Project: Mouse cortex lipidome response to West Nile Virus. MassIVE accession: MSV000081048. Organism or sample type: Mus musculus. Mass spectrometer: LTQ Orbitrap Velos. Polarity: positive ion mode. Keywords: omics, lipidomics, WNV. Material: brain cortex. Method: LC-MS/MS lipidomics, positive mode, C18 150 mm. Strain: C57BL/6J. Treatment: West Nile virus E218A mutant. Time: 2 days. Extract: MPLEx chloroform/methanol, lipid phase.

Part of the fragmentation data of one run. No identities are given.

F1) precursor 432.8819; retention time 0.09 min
208.869	7
210.913	10
318.882	14
320.874	100
322.874	70

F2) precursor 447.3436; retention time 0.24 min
141.033	70
149.000	4
289.072	100
307.151	36
343.080	7
401.920	6
402.832	5
429.102	10
431.100	55

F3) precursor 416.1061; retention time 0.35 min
199.057	5
315.081	4
330.761	17
332.017	6
353.234	14
370.133	11
371.239	100
372.364	7
381.145	4
397.257	8
398.017	5
399.290	14

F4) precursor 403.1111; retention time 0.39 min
154.910	8
201.173	7
245.111	13
302.269	8
318.805	15
329.148	32
330.099	11
340.223	13
344.966	9
357.318	12
358.224	76
366.453	14
385.353	100
386.236	17

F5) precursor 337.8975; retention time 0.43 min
125.087	7
177.212	5
198.222	16
207.135	5
239.097	4
254.171	7
267.211	10
293.040	15
294.060	6
303.273	29
319.676	18
321.180	100

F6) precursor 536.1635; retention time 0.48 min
149.045	62
167.055	14
221.084	15
223.063	9
239.094	7
281.051	84
299.061	100
326.966	6
341.018	12
344.976	25
359.028	14
415.036	53

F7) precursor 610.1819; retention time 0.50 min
149.045	17
221.084	29
239.095	13
281.050	15
285.009	27
299.061	19
355.070	100
400.983	10
415.035	9
418.996	5

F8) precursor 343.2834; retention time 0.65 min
101.061	14
119.000	57
225.105	8
231.122	100
240.183	32
243.130	32
270.134	8
280.258	21
281.103	9
298.107	9
298.821	28
301.989	10
324.948	47
326.147	17

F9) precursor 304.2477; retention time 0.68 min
109.092	6
128.954	16
133.008	7
164.920	100
188.216	7
218.864	22
229.959	6
273.104	7

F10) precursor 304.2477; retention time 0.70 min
164.872	28
196.002	6
219.997	6
234.097	15
241.267	16
260.772	24
269.243	13
274.009	6
283.935	8
285.051	7
286.271	18
287.134	100

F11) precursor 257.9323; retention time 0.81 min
143.058	4
201.179	4
213.135	17
221.157	10
222.119	7
227.115	6
239.150	21
240.096	59
241.142	100

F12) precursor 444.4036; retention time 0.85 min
229.025	16
360.938	11
368.346	23
370.146	12
384.406	12
399.151	100
400.159	14
400.956	26
403.066	16
416.732	10
417.447	12
426.098	74
426.913	88
429.037	13
